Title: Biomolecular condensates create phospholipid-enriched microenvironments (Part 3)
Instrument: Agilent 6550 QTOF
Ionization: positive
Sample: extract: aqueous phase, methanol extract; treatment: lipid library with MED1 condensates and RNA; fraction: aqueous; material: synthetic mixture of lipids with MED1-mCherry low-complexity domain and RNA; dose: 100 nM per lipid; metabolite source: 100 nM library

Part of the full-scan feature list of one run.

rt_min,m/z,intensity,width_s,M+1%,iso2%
2.62,139.086,4.9e4,4,-,-
2.64,557.098,8.8e5,5,23,27
2.64,362.058,1.5e5,5,-,-
2.64,208.046,1.0e5,5,-,-
2.64,403.085,6.6e4,4,-,-
2.64,179.019,6.0e4,4,-,-
2.64,331.054,4.8e4,10,-,-
2.66,292.115,5.8e4,25,-,-
2.67,331.260,8.2e4,4,-,-
2.69,307.115,1.1e5,23,-,-
2.69,159.078,7.8e4,21,-,-
2.71,293.101,1.8e7,24,13,2
2.71,160.061,1.7e5,23,-,-
2.71,132.066,6.0e4,24,-,-
2.71,129.067,4.2e4,21,-,-
2.72,293.175,2.3e6,23,15,-
2.72,187.072,1.2e5,20,-,-
2.72,131.082,5.9e4,21,-,-
2.74,930.191,7.8e4,151,39,-
2.76,237.113,5.0e5,24,-,-
2.76,251.238,7.5e4,22,-,-
2.76,225.150,4.8e4,24,-,-
2.76,223.207,4.2e4,20,-,-
2.77,247.094,3.9e4,22,-,-
2.79,176.092,1.5e5,13,13,-
2.79,158.082,1.0e5,15,-,-
2.84,195.124,2.8e5,15,10,-
2.94,219.175,3.8e4,21,-,-
3.02,129.072,4.1e4,14,-,-
3.02,209.125,4.1e4,14,-,-
3.02,223.213,3.9e4,14,-,-
3.04,293.180,1.7e6,13,15,-
3.04,307.116,9.0e4,91,-,-
3.04,251.244,6.4e4,14,-,-
3.04,260.173,4.9e4,13,-,-
3.05,139.057,5.6e4,13,-,-
3.05,790.590,3.9e4,31,-,-
3.09,279.214,7.0e4,14,-,-
3.12,292.121,4.7e4,14,-,-
3.14,277.198,2.4e5,14,19,-
3.14,235.100,1.9e5,14,-,-
3.14,160.067,1.4e5,14,-,-
3.14,187.078,1.2e5,14,-,-
3.14,266.219,5.5e4,14,-,-
3.14,219.181,4.0e4,14,-,-
3.20,294.109,2.1e6,14,17,-
3.22,131.088,6.1e4,14,-,-
3.32,239.150,3.4e5,14,12,-
3.33,256.177,9.7e4,13,-,-
3.37,260.166,4.9e4,199,-,-
3.40,266.212,5.9e4,115,-,-
3.44,250.130,7.1e4,19,-,-
3.60,129.066,4.3e4,300,-,-
3.72,294.209,1.4e5,7,-,-
3.75,131.082,7.6e4,219,-,-
3.75,296.106,4.0e4,297,-,-
3.77,187.072,1.3e5,325,-,-
3.77,220.171,5.1e4,106,-,-
3.78,189.087,3.1e5,290,10,-
3.78,160.061,1.5e5,294,-,-
3.78,159.077,1.1e5,186,-,-
3.81,227.176,2.0e5,21,16,-
3.87,300.202,3.4e5,19,15,-
3.87,283.176,2.1e5,18,15,-
4.36,219.175,3.9e4,117,-,-
4.44,295.104,3.7e5,294,-,-
4.59,344.229,4.5e5,22,17,-
4.59,327.202,8.4e4,22,-,-
4.69,247.093,5.7e4,274,-,-
4.92,265.140,3.7e4,17,-,-
5.02,294.209,1.4e5,6,-,-
5.34,388.255,3.6e5,17,19,-
5.55,292.114,8.3e4,74,-,-
5.63,279.207,1.6e5,102,-,-
5.78,571.430,4.7e4,14,64,-
5.96,432.281,2.5e5,15,21,-
6.13,295.200,4.3e4,228,-,-
6.16,593.444,6.6e4,14,64,-
6.25,321.130,1.8e5,13,14,-
6.36,277.192,1.2e6,80,17,-
6.50,476.307,1.7e5,13,23,-
6.53,615.457,8.3e4,12,67,-
6.64,453.344,1.6e5,12,29,-
6.79,294.209,1.3e5,4,-,-
6.83,637.470,8.3e4,14,73,-
6.83,235.180,5.4e4,74,-,-
6.92,764.136,4.0e4,20,-,-
6.97,143.082,6.9e4,273,-,-
6.99,520.334,1.0e5,12,26,-
7.04,293.100,1.7e7,301,13,-
7.04,249.108,3.9e4,40,-,-
7.12,294.209,1.3e5,24,-,-
7.16,659.483,7.5e4,13,73,-
7.19,921.244,1.0e5,18,34,-
7.19,317.057,7.0e4,16,-,-
7.19,609.146,3.8e4,20,-,-
7.24,134.081,1.7e5,12,-,-
7.32,294.187,1.7e5,5,-,-
7.42,564.359,7.9e4,12,26,-
7.42,681.496,7.7e4,12,78,-
7.55,235.093,4.4e5,35,10,-
7.62,371.076,1.2e5,340,-,-
7.69,703.509,6.0e4,12,78,-
7.85,608.385,5.1e4,12,31,-
7.85,629.153,3.9e4,64,-,-
7.87,194.103,2.1e6,9,8,1
7.93,725.522,4.4e4,11,81,-
7.95,132.102,4.3e4,10,-,-
8.02,127.073,7.1e4,12,-,-
8.05,371.327,8.8e4,10,25,-
8.12,557.098,2.6e5,29,24,28
8.12,362.059,4.1e4,30,-,-
8.13,176.056,3.4e5,16,8,-
8.13,190.072,2.0e5,16,9,-
8.13,130.050,6.8e4,16,-,-
8.13,230.064,6.1e4,20,-,-
8.13,102.055,4.9e4,18,-,-
8.27,343.296,2.2e5,9,21,-
8.27,652.412,3.7e4,13,31,-
8.33,343.112,1.0e5,17,-,-
8.33,177.088,4.5e4,75,-,-
8.36,315.081,2.2e6,60,10,2
8.36,333.168,1.0e5,20,21,-
8.38,347.183,8.5e4,25,21,-
8.38,332.184,4.3e4,25,-,-
8.46,192.051,4.0e4,11,-,-
8.50,249.109,3.7e4,21,-,-
8.51,274.104,6.8e4,22,-,-
8.55,180.087,4.2e5,13,8,-
8.55,294.179,2.2e5,116,-,-
8.55,178.071,1.4e5,19,9,-
8.63,209.118,5.6e4,123,-,-
8.64,294.206,2.3e5,119,-,-
8.64,221.118,1.1e5,130,21,-
8.64,251.237,1.1e5,115,21,-
8.66,237.113,3.1e5,131,15,-
8.66,118.086,6.9e4,39,-,-
8.68,325.202,3.4e5,110,22,4
8.68,295.199,4.7e4,128,-,-
8.70,312.190,1.0e5,76,-,-
8.70,237.221,5.2e4,118,-,-
8.71,225.149,4.2e5,109,15,-
8.71,219.138,7.1e4,67,-,-
8.71,223.206,7.0e4,131,-,-
8.78,233.077,5.7e4,14,-,-
8.79,264.084,1.1e6,11,10,2
8.79,234.085,1.3e5,12,-,-
8.79,306.130,1.1e5,35,-,-
8.79,131.045,6.8e4,12,-,-
8.79,277.104,4.6e4,13,18,-
8.83,286.065,1.2e5,12,11,-
8.84,60.044,4.3e4,435,-,-
8.89,134.045,3.8e5,14,5,-
8.89,88.039,1.0e5,16,-,-
8.94,205.082,8.2e4,17,-,-
8.96,311.187,5.0e5,80,-,-
9.01,359.008,4.6e4,10,13,-
9.03,355.012,1.2e5,10,14,56
9.03,220.093,9.7e4,24,-,-
9.04,122.081,4.3e4,80,-,-
9.06,231.062,1.0e5,9,10,-
9.16,321.130,3.1e6,72,12,2
9.17,349.018,5.2e5,12,15,41
9.17,697.028,5.4e4,11,40,82
9.17,220.145,4.3e4,16,-,-
9.17,238.152,4.2e4,14,-,-
9.24,351.228,3.1e5,52,22,-
9.24,210.135,6.2e4,12,-,-
9.26,132.066,1.7e5,33,-,-
9.26,118.050,9.1e4,29,-,-
9.26,368.255,6.0e4,41,-,-
9.26,124.086,4.0e4,71,-,-
9.27,369.241,7.5e4,39,-,-
9.27,159.076,5.4e4,11,-,-
9.27,173.092,4.2e4,12,-,-
9.29,59.059,2.5e5,48,-,-
9.29,383.254,1.0e5,41,-,-
9.29,164.092,6.5e4,8,14,-
9.29,335.233,4.7e4,49,-,-
9.31,519.488,5.6e4,12,36,-
9.36,290.269,1.1e5,10,-,-
9.36,343.111,1.0e5,39,-,-
9.36,503.457,4.4e4,10,-,-
9.39,239.107,6.8e4,9,-,-
9.39,291.130,6.1e4,13,-,-
9.42,329.097,2.1e6,28,12,2
9.49,307.116,2.1e7,29,16,3
9.49,385.091,1.6e5,24,19,-
9.51,174.076,1.2e5,26,-,-
9.51,201.087,8.0e4,24,-,-
9.57,203.103,1.6e5,25,-,-
9.57,261.108,9.5e4,24,-,-
9.61,263.088,4.0e5,13,12,-
9.62,249.109,7.3e5,14,11,-
9.70,127.050,1.4e5,10,-,-
9.70,306.130,3.8e4,15,-,-
9.72,315.081,1.5e5,7,-,-
9.74,293.100,9.7e5,9,11,2
9.75,203.067,5.8e4,9,-,-
9.75,423.431,4.5e4,10,-,-
9.77,205.082,7.5e4,19,-,-
9.77,332.331,6.7e4,11,27,-
9.84,314.096,5.3e5,15,14,-
9.84,395.400,6.6e4,11,29,-
9.87,292.115,9.4e6,11,12,2
9.87,430.389,2.0e5,10,28,-
9.87,350.167,8.5e4,11,22,-
9.87,188.103,5.5e4,12,-,-
9.87,244.206,3.9e4,17,-,-
9.89,266.212,5.3e4,32,-,-
9.89,304.300,4.9e4,10,-,-
9.90,217.082,5.4e5,11,10,-
9.90,428.374,2.5e5,11,29,-
9.92,189.087,6.7e4,12,-,-
9.94,636.143,6.4e4,8,-,-
9.95,316.321,8.3e4,10,21,-
9.97,402.358,2.3e5,10,26,-
9.97,219.174,8.9e4,12,23,-
9.97,345.037,5.6e4,8,-,-
9.98,346.021,4.2e4,10,-,-
10.02,230.248,1.4e5,10,17,-
10.02,309.094,1.4e5,9,12,-
10.04,262.180,4.1e4,13,-,-
10.07,288.290,3.1e5,10,19,-
10.07,374.327,3.7e4,11,-,-
10.10,279.208,1.3e6,11,16,2
10.12,274.274,1.1e5,10,18,-
10.13,155.082,5.4e5,10,8,-
10.13,352.232,7.0e4,41,22,-
10.13,366.170,5.4e4,54,-,-
10.17,383.255,1.6e5,25,23,-
10.17,367.094,5.3e4,18,-,-
10.18,365.167,3.4e5,53,-,-
10.18,59.059,3.4e5,38,-,-
10.18,351.228,3.1e5,41,-,-
10.18,369.241,1.5e5,23,23,-
10.18,368.255,1.3e5,37,-,-
10.20,212.119,4.1e4,9,-,-
10.22,295.203,1.5e5,12,19,-
10.25,335.233,2.0e5,28,22,-
10.27,284.331,9.1e4,9,22,-
10.28,199.119,7.2e4,17,-,-
10.28,173.092,3.9e4,22,-,-
10.32,277.192,5.3e6,10,16,-
10.32,275.176,5.6e4,15,-,-
10.33,125.071,3.4e5,9,7,-
10.35,130.159,7.5e5,10,10,-
10.37,607.159,4.2e5,9,34,20
10.38,899.249,4.6e4,9,48,-
10.45,234.109,5.2e4,11,-,-
10.50,235.180,2.2e5,7,16,-
10.50,138.091,7.0e4,8,-,-
10.50,139.123,6.1e4,10,-,-
10.50,171.148,4.3e4,6,-,-
10.51,118.086,1.3e5,13,-,-
10.51,149.010,4.1e4,6,-,-
10.53,210.134,4.9e5,5,9,-
10.53,338.291,7.1e4,8,-,-
10.53,187.107,6.7e4,5,-,-
10.53,125.107,6.6e4,8,-,-
10.53,299.106,5.3e4,8,-,-
10.53,97.075,4.0e4,4,-,-
10.55,122.082,5.1e5,8,-,-
10.55,124.086,9.7e4,6,-,-
10.55,239.175,8.7e4,5,-,-
10.55,143.118,8.0e4,6,-,-
10.55,226.191,7.6e4,6,-,-
10.55,111.091,4.9e4,6,-,-
10.56,122.095,9.5e5,6,9,-
10.56,391.085,4.2e4,6,-,-
10.58,192.159,1.3e5,5,-,-
10.60,307.123,1.6e6,4,13,7
10.60,198.160,3.9e4,6,-,-
10.60,220.046,3.7e4,4,-,-
10.61,681.189,4.1e4,4,-,-
10.63,315.081,1.2e6,9,11,2
10.63,351.152,8.9e5,11,16,3
10.63,937.207,4.2e4,6,-,-
10.63,953.173,4.0e4,6,-,-
10.65,623.137,4.5e5,12,23,6
10.65,915.227,2.1e5,11,33,-
10.65,331.045,1.9e5,11,-,-
10.78,247.093,6.9e4,27,-,-
10.83,296.106,7.4e4,21,-,-
10.88,293.101,2.4e7,43,20,3
10.88,160.061,3.5e5,20,-,-
10.88,132.066,1.3e5,20,-,-
10.98,235.093,3.6e6,6,8,-
10.98,331.045,1.0e5,8,-,-
11.09,187.072,1.4e6,9,8,-
11.13,249.108,1.9e5,10,12,-
11.21,118.086,2.7e5,40,6,-
11.24,177.087,1.8e5,10,7,-
11.34,368.255,7.6e4,150,-,-
11.36,352.155,5.6e4,133,-,-
11.36,191.103,4.0e4,11,-,-
11.46,351.152,3.6e5,134,-,-
11.72,352.232,5.6e4,178,23,-
11.76,191.103,1.4e5,10,9,-
12.04,189.087,1.4e5,186,9,-
12.04,148.097,5.0e4,11,-,-
12.05,177.088,1.1e6,9,7,1
12.05,365.167,2.7e5,146,16,-
12.07,173.092,4.1e4,145,-,-
12.20,205.118,8.6e4,10,-,-
12.23,351.228,2.5e5,177,-,-
12.23,370.243,4.0e4,173,-,-
12.25,59.060,3.0e5,176,-,-
12.25,335.233,5.0e4,180,-,-
12.28,369.240,1.8e5,173,-,-
12.30,383.254,1.3e5,180,24,-
12.43,283.203,4.2e4,99,-,-
12.60,129.066,6.1e5,19,6,-
13.13,224.129,2.9e5,30,-,-
13.33,194.118,6.6e4,18,-,-
14.01,399.072,1.2e5,20,22,20
14.12,112.087,4.3e4,23,-,-
14.15,85.076,7.5e4,22,-,-
14.17,531.200,1.6e5,15,18,-
14.17,465.308,1.4e5,25,28,-
14.19,141.114,3.4e6,21,7,-
14.19,451.293,2.8e5,21,24,8
14.19,433.282,1.7e5,25,28,6
14.19,417.286,9.1e4,26,27,-
14.19,450.307,4.4e4,21,-,-
14.20,365.255,4.3e4,25,-,-
14.53,321.130,1.2e6,328,14,3
14.98,385.091,6.4e4,115,-,-
15.01,292.114,1.2e5,330,-,-
15.61,309.119,3.2e5,131,-,-
15.76,209.117,3.7e4,245,-,-
15.86,307.116,1.5e7,134,13,-
15.86,118.122,8.8e4,22,-,-
15.96,174.076,7.3e4,130,-,-
16.60,351.152,9.6e4,42,18,-
16.62,317.085,6.6e4,50,-,-
16.65,315.081,3.4e6,46,-,-
16.70,316.084,3.6e5,47,-,-
16.78,329.097,5.4e6,47,11,2
16.80,314.096,9.8e4,45,-,-
16.82,365.167,1.7e5,43,-,-
16.97,343.112,5.6e5,50,15,-
17.00,370.242,6.9e4,57,-,-
17.05,369.239,3.1e5,59,-,-
17.05,368.255,3.9e4,202,-,-
17.10,367.094,7.5e4,279,-,-
17.45,346.010,1.3e5,42,14,-
17.55,367.992,6.8e4,44,14,-
17.61,389.974,4.1e4,44,-,-
17.91,337.062,2.0e5,131,-,-
17.94,186.996,3.0e5,69,-,-
17.94,64.015,1.0e5,120,-,-
17.98,381.026,4.9e4,81,-,-
17.99,268.999,2.2e5,56,-,-
18.04,104.992,3.7e5,78,-,-
18.04,359.044,1.1e5,107,-,-
18.12,373.060,4.1e4,94,-,-
18.36,299.162,8.6e4,121,-,-
18.39,247.131,1.2e5,124,-,-
18.41,351.078,7.5e4,127,14,-
18.49,347.183,2.8e5,127,-,-
18.60,348.187,5.3e4,131,-,-
18.62,334.171,5.0e4,68,-,-
18.72,333.168,2.7e5,69,-,-
19.13,343.112,6.8e5,91,14,-
19.35,329.097,6.6e6,99,-,-
19.38,314.096,1.1e5,95,-,-
19.40,330.100,7.3e5,98,18,-
19.70,315.081,3.9e6,113,-,-
19.73,317.085,7.7e4,112,-,-
19.78,316.084,3.9e5,117,-,-
20.65,293.098,2.7e6,197,11,-
20.75,160.059,5.1e4,336,-,-
20.90,295.103,5.5e4,203,-,-
21.18,351.151,2.8e5,154,-,-
21.37,352.154,4.5e4,150,-,-
21.58,366.169,9.5e4,222,-,-
21.75,365.167,5.7e5,258,-,-
22.75,370.241,1.9e5,332,-,-
22.85,369.238,9.3e5,339,-,-
23.05,318.938,4.5e4,162,-,-
23.07,313.982,1.0e5,164,-,-
23.10,371.249,3.9e4,441,-,-
23.58,307.114,1.2e7,309,12,2
23.58,292.113,1.1e5,283,-,-
23.61,294.098,5.9e4,15,-,-
23.80,322.132,1.7e5,339,-,-
23.80,174.075,5.7e4,300,-,-
23.88,321.129,1.3e6,337,-,-
24.26,235.091,1.2e5,161,-,-
24.76,351.150,7.1e4,95,-,-
25.12,315.079,8.3e5,75,12,-
25.37,347.181,4.2e4,45,22,-
25.39,247.129,4.9e4,41,19,-
25.42,299.160,5.8e4,44,22,8
25.70,283.201,3.3e5,52,17,-
25.75,59.058,1.3e6,84,2,-
25.77,379.181,3.9e4,26,-,-
25.78,383.254,6.3e5,336,22,4
25.80,351.227,6.5e5,52,23,-
